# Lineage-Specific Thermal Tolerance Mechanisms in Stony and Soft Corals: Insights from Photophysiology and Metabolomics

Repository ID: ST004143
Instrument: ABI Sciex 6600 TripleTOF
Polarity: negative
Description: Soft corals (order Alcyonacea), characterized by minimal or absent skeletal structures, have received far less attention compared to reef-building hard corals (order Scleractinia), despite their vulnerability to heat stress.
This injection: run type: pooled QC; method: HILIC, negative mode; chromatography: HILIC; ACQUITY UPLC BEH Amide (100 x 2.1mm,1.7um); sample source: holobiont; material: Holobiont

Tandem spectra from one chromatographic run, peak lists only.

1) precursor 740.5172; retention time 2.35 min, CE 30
> 419.248		100
> 480.314		98
> 531.165		94
> 277.219		88
> 255.233		65
> 277.208		41
> 377.241		24
> 690.511		21
> 257.231		20
> 437.255		17
> 319.228		15
> 277.236		14
> 667.172		11
> 607.158		10

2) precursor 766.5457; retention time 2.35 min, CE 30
> 766.544		100
> 692.444		5
> 692.479		4
> 303.232		3
> 275.195		3
> 740.507		2
> 480.344		2
> 716.528		2
> 319.219		1
> 255.238		1

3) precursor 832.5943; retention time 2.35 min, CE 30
> 758.579		100
> 301.217		10
> 711.535		9
> 770.617		8
> 724.533		8
> 712.545		7
> 755.578		5
> 713.493		4
> 757.597		4
> 744.488		4
> 782.598		3

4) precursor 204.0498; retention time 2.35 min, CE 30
> 41.998		100
> 73.029		93
> 61.989		43

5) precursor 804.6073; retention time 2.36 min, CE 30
> 730.576		100
> 804.611		8
> 281.247		3

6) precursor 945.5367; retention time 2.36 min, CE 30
> 945.524		100
> 740.540		28
> 885.543		7
> 814.597		4
> 752.545		4
> 740.503		4
> 693.463		4
> 814.569		2
> 188.055		2

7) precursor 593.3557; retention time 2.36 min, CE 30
> 566.350		100
> 593.361		46
> 534.322		6
> 516.316		5

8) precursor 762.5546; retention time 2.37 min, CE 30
> 688.524		100
> 688.421		17
> 702.538		11
> 703.507		6
> 239.198		4
> 301.210		4

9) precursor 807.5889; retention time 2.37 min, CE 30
> 733.570		100
> 733.534		97
> 728.581		97
> 757.585		85
> 728.555		83
> 275.200		72
> 733.604		48
> 745.604		46
> 686.542		42
> 730.568		38
> 687.514		37
> 745.583		34
> 802.592		30
> 686.511		28

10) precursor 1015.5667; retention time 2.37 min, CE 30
> 699.350		100
> 397.138		53
> 955.534		43
> 955.561		32
> 301.216		21
> 415.151		21
> 653.332		19
> 681.337		18
> 832.569		15
> 273.184		15
> 1015.560		14
> 671.325		12
> 832.639		11
> 832.612		10

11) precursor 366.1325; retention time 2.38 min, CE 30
> 61.988		100
> 148.007		77

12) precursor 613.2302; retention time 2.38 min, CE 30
> 613.233		100
> 537.213		8
> 581.200		4
> 581.224		2
> 158.086		1
> 281.248		1
